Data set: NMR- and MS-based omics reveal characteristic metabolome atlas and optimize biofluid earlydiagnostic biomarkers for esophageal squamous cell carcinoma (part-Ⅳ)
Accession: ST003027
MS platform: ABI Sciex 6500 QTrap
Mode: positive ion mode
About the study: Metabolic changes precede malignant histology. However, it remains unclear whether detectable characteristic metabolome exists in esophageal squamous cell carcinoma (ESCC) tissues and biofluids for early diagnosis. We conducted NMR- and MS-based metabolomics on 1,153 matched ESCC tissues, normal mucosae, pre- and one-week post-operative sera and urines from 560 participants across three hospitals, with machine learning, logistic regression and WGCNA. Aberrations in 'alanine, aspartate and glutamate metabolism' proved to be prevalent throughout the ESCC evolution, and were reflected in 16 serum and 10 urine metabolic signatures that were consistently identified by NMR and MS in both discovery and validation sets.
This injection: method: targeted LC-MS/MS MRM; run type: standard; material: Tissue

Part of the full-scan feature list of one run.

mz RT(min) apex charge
301.180 0.38 5.9e4 -
163.124 0.95 1.3e6 -
331.227 1.01 9.1e6 -
301.180 1.01 1.1e6 -
109.300 1.04 4.7e6 -
188.130 1.08 1.7e4 -
147.045 1.29 1.4e6 -
109.300 1.43 1.3e4 -
163.124 1.55 1.5e6 -
188.130 1.57 6.2e5 -
147.045 1.65 2.9e6 -
163.124 1.76 2.6e7 -
301.180 1.81 3.3e5 -
188.130 1.85 1.4e7 -
331.227 1.85 3.6e5 -
109.300 1.94 1.1e4 -
150.078 2.01 2.2e6 -
134.060 2.25 1.1e4 -
134.060 2.43 4.4e3 -
188.130 2.57 2.2e5 -
134.060 2.66 7.9e3 -
150.078 2.74 3.0e7 -
153.024 3.03 4.0e6 -
134.060 3.52 1.4e7 -
282.300 3.63 1.6e5 -
123.070 3.85 4.3e7 -
153.024 3.90 1.0e7 -
119.040 3.97 3.0e5 -
119.040 4.80 1.1e7 -
168.400 7.03 1.1e5 -
168.400 7.72 2.0e3 -
104.071 9.08 6.9e6 -
104.071 9.69 4.2e5 -
104.071 10.17 1.6e6 -
104.071 10.20 1.5e6 -
104.071 10.82 4.6e6 -
104.071 10.83 4.2e6 -
